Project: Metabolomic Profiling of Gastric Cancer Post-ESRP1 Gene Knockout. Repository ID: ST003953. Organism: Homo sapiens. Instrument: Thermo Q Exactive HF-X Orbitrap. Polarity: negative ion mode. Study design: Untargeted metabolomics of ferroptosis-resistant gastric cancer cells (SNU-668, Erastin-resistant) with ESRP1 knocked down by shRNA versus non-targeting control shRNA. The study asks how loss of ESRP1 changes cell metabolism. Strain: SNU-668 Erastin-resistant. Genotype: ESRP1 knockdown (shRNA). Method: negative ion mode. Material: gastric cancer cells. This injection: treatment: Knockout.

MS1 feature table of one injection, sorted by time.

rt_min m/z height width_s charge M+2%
4.02 121.028 5.9e5 29 - -
4.02 89.039 3.6e5 4 - -
4.02 166.924 3.1e5 72 - -
4.03 164.839 3.9e5 2 - -
4.03 80.974 2.7e6 2 - -
4.03 197.859 3.2e5 4 - -
4.04 128.891 3.1e6 9 - -
4.04 241.119 5.4e5 3 - -
4.04 394.161 2.8e6 3 1 -
4.04 110.925 1.7e6 3 - -
4.05 96.959 2.0e6 2 - -
4.06 112.985 3.6e6 2 - -
4.07 111.019 1.5e6 22 - -
4.07 92.927 3.5e6 8 - -
4.07 80.974 2.8e6 3 - -
4.08 96.959 2.1e6 2 - -
4.08 130.086 2.0e6 4 - -
4.08 110.925 1.7e6 2 - -
4.09 209.833 2.9e6 132 - -
4.09 344.182 2.5e6 3 1 -
4.09 215.868 1.9e6 129 - -
4.09 259.130 9.5e5 3 1 -
4.09 82.971 1.3e6 20 - -
4.10 110.925 1.7e6 1 - -
4.10 197.755 3.5e5 8 - -
4.11 112.985 3.2e6 3 - -
4.11 338.245 1.1e6 4 1 -
4.12 401.240 2.3e6 6 1 -
4.12 96.959 2.1e6 3 - -
4.12 130.983 1.6e6 3 - -
4.13 92.927 3.6e6 3 - -
4.13 197.759 2.9e5 2 - -
4.13 181.838 3.4e5 38 - -
4.14 197.858 3.3e5 10 - -
4.14 80.974 2.9e6 6 - -
4.15 110.925 1.9e6 5 - -
4.15 177.844 9.4e5 130 - -
4.15 112.985 3.7e6 3 - -
4.16 320.161 4.5e5 2 - -
4.16 96.959 1.9e6 2 - -
4.17 243.171 3.9e5 4 - -
4.17 156.911 5.4e5 24 - -
4.18 221.851 7.4e5 114 - -
4.20 112.985 3.4e6 2 1 -
4.20 289.102 9.6e5 3 1 -
4.20 333.091 4.1e5 3 - -
4.20 613.225 2.9e5 3 1 -
4.21 110.925 2.1e6 1 - -
4.21 90.987 6.8e5 1 - -
4.21 89.008 3.1e5 2 - -
4.21 130.983 1.5e6 11 - -
4.21 91.019 7.0e5 1 - -
4.22 94.924 2.6e6 55 - -
4.22 197.858 3.2e5 16 - -
4.22 96.959 2.4e6 4 - -
4.24 644.261 3.1e5 2 2 -
4.24 104.953 9.0e5 17 - -
4.25 92.927 3.7e6 3 - -
4.25 241.119 1.6e6 3 1 -
4.25 110.925 2.0e6 3 - -
4.25 293.114 1.3e6 3 1 -
4.25 127.869 3.2e5 21 - -
4.26 102.956 2.3e6 18 - -
4.26 358.198 3.0e5 3 - -
4.26 989.862 4.1e5 2 - -
4.26 167.833 3.3e5 14 - -
4.27 111.019 1.5e6 8 - -
4.27 119.946 1.3e6 52 - -
4.27 226.966 9.5e5 147 - -
4.27 989.361 3.2e5 3 - -
4.28 255.822 2.8e6 139 - -
4.29 108.901 7.7e5 14 - -
4.30 197.755 3.5e5 4 - -
4.31 1034.827 3.7e5 3 3 -
4.31 330.167 3.2e5 3 - -
4.31 80.974 3.0e6 3 - -
4.32 89.039 3.6e5 3 - -
4.32 267.073 1.6e6 67 - -
4.33 110.925 2.1e6 3 - -
4.33 90.987 7.7e5 2 - -
4.33 130.983 1.4e6 2 - -
4.33 660.310 3.5e5 2 2 -
4.34 91.019 7.7e5 2 - -
4.34 751.313 5.1e5 2 2 -
4.34 501.284 3.1e5 4 - -
4.34 415.219 2.9e5 3 - -
4.35 601.283 3.6e5 3 1 -
4.35 436.172 3.4e5 3 - -
4.38 110.925 2.2e6 2 - -
4.38 92.927 3.7e6 1 - -
4.38 116.928 3.4e6 34 - -
4.39 167.836 5.0e5 16 - -
4.39 112.985 3.6e6 5 - -
4.39 217.108 3.7e5 3 - -
4.40 82.971 1.5e6 22 - -
4.40 159.981 3.6e5 36 - -
4.40 96.959 1.8e6 3 - -
4.40 111.019 1.5e6 14 - -
4.41 203.128 3.6e5 3 - -
4.42 131.070 6.2e5 5 - -
4.42 538.287 3.1e5 4 - -
4.43 102.956 2.4e6 10 - -
4.43 108.901 9.3e5 8 - -
4.44 164.839 5.4e5 7 - -
4.45 378.167 4.0e5 3 - -
4.45 139.006 3.3e5 16 - -
4.45 197.859 3.2e5 6 - -
4.45 257.819 2.7e6 139 - -
4.45 96.959 1.8e6 3 - -
4.46 80.974 3.4e6 4 - -
4.46 110.925 2.4e6 5 - -
4.47 96.959 1.9e6 9 - -
4.48 120.954 1.7e6 24 - -
4.48 112.985 3.8e6 6 - -
4.49 132.980 3.3e5 5 - -
4.50 372.214 7.9e5 3 1 -
4.50 80.974 3.6e6 1 - -
4.50 108.901 9.4e5 2 - -
4.51 102.956 2.3e6 1 - -
4.51 197.097 5.5e5 3 - -
4.51 197.754 2.8e5 3 - -
4.52 275.104 4.7e5 3 - -
4.53 201.113 3.1e5 3 - -
4.54 130.983 1.6e6 14 - -
4.54 227.038 5.5e5 5 - -
4.55 164.839 5.0e5 4 - -
4.55 80.974 3.5e6 5 - -
4.56 90.987 6.9e5 5 - -
4.56 110.925 2.6e6 1 - -
4.57 82.971 1.6e6 10 - -
4.57 186.113 2.5e6 3 1 -
4.58 112.985 3.6e6 4 - -
4.58 130.983 1.3e6 1 - -
4.58 120.954 1.6e6 4 - -
4.59 300.193 4.3e5 2 - -
4.59 392.146 3.1e5 2 - -
4.60 108.901 9.3e5 4 - -
4.61 120.954 1.7e6 4 - -
4.61 132.867 7.0e5 31 - -
4.61 287.143 5.4e5 3 - -
4.61 209.045 4.7e5 6 - -
4.62 358.198 5.9e5 3 - -
4.63 277.156 5.5e5 4 - -
4.63 514.323 3.3e6 3 1 7
4.63 444.246 3.1e5 3 - -
4.63 102.988 3.8e5 72 - -
4.64 451.328 7.9e5 3 - -
4.65 93.007 6.6e5 288 - -
4.65 139.006 3.5e5 7 - -
4.66 94.924 3.2e6 18 - -
4.66 82.971 1.7e6 3 - -
4.66 110.898 6.7e5 44 - -
4.66 80.974 3.6e6 5 - -
4.66 165.055 2.8e6 4 1 -
4.66 110.925 2.8e6 6 - -
4.66 102.956 2.4e6 10 - -
4.67 147.044 3.2e5 2 - -
4.67 171.102 4.3e5 3 - -
4.67 91.006 3.5e5 5 - -
4.68 91.000 5.2e5 1 - -
4.68 211.113 1.3e6 4 1 -
4.68 215.092 2.9e5 3 - -
4.69 570.798 1.1e6 3 1 -
4.69 184.097 3.1e5 3 - -
4.69 111.019 1.6e6 9 - -
4.69 102.956 2.4e6 2 - -
4.69 96.959 1.8e6 61 - -
4.69 279.039 3.3e5 8 - -
4.70 112.985 3.5e6 8 - -
4.70 571.300 5.3e5 3 - -
4.71 967.884 4.9e5 5 2 -
4.71 80.974 3.7e6 4 - -
4.71 372.214 2.9e5 3 - -
4.72 94.924 3.3e6 1 - -
4.74 102.956 2.4e6 3 - -
4.74 358.198 2.4e6 3 1 -
4.76 120.954 1.9e6 10 - -
4.76 90.027 7.4e5 8 - -
4.76 195.862 2.8e5 13 - -
4.76 110.925 3.0e6 6 - -
4.77 731.347 3.0e5 2 1 -
4.77 94.924 3.5e6 10 - -
4.77 164.839 5.3e5 5 - -
4.77 89.008 3.1e5 6 - -
4.78 178.977 1.2e6 135 - -
4.79 259.816 9.7e5 138 - -
4.79 96.921 7.8e5 43 - -
4.79 91.018 8.2e5 6 - -
4.80 110.925 3.0e6 4 - -
4.81 130.983 1.5e6 15 - -
4.81 818.324 6.6e5 3 - -
4.82 184.097 9.3e5 3 - -
4.83 102.956 2.6e6 7 - -
4.83 197.858 3.4e5 17 - -
4.83 110.925 2.8e6 3 - -
4.84 112.985 3.7e6 1 - -
4.85 130.983 1.5e6 6 - -
4.85 112.985 3.4e6 2 - -
4.87 179.841 9.2e5 129 - -
4.87 296.031 3.2e5 3 - -
